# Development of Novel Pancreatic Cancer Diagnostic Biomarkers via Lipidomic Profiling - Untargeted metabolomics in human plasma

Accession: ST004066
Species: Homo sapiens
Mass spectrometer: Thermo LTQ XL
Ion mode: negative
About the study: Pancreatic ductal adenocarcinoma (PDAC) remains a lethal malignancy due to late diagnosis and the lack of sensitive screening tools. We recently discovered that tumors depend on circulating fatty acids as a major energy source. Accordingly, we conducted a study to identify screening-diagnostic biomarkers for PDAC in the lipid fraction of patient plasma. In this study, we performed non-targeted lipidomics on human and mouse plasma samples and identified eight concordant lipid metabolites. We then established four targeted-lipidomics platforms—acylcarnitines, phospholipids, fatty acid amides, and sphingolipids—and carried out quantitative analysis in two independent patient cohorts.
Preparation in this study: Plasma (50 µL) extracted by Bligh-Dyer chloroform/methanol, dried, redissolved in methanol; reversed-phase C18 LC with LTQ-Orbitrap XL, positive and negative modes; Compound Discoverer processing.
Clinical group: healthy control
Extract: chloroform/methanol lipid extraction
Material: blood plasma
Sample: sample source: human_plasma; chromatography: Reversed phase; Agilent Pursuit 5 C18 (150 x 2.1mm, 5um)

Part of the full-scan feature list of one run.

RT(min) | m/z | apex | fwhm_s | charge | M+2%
0.21 | 91.004 | 9.2e5 | 9 | - | -
0.47 | 226.965 | 6.6e4 | 11 | - | -
0.48 | 204.956 | 6.8e4 | 17 | - | -
0.48 | 378.916 | 7.1e4 | 20 | - | -
0.59 | 91.004 | 7.4e5 | 2 | - | -
0.62 | 190.928 | 5.8e4 | 7 | - | -
0.67 | 91.004 | 6.4e5 | 7 | - | -
0.73 | 190.928 | 6.4e4 | 7 | - | -
0.74 | 226.965 | 6.1e4 | 18 | - | -
0.75 | 204.956 | 6.5e4 | 18 | - | -
0.89 | 91.004 | 1.1e6 | 2 | - | -
0.91 | 140.986 | 8.7e4 | 11 | - | -
1.05 | 91.004 | 8.2e5 | 2 | - | -
1.06 | 199.804 | 3.9e5 | 2 | - | -
1.10 | 150.886 | 1.4e6 | 4 | - | -
1.10 | 94.925 | 1.4e6 | 9 | - | -
1.10 | 152.883 | 1.4e6 | 4 | - | -
1.10 | 268.800 | 1.1e6 | 4 | - | -
1.10 | 210.842 | 7.9e5 | 5 | - | -
1.10 | 266.803 | 7.0e5 | 4 | - | -
1.10 | 270.797 | 6.9e5 | 5 | - | -
1.10 | 208.845 | 6.3e5 | 4 | - | -
1.10 | 154.880 | 4.5e5 | 3 | - | -
1.10 | 212.838 | 4.1e5 | 2 | - | -
1.10 | 80.975 | 3.5e5 | 3 | - | -
1.10 | 96.922 | 2.7e5 | 3 | - | -
1.11 | 92.928 | 1.3e6 | 10 | - | -
1.12 | 215.032 | 3.4e6 | 12 | - | -
1.12 | 217.029 | 1.1e6 | 16 | - | -
1.13 | 220.870 | 3.2e5 | 9 | - | -
1.14 | 160.915 | 4.7e5 | 10 | - | -
1.14 | 218.873 | 3.9e5 | 9 | - | -
1.14 | 162.912 | 3.3e5 | 8 | - | -
1.14 | 278.828 | 2.7e5 | 4 | - | -
1.18 | 102.957 | 1.8e6 | 12 | - | -
1.18 | 104.954 | 6.3e5 | 12 | - | -
1.21 | 179.056 | 1.9e6 | 12 | - | -
1.21 | 225.061 | 1.8e6 | 11 | - | -
1.21 | 228.902 | 4.4e5 | 10 | - | -
1.21 | 209.066 | 4.0e5 | 7 | - | -
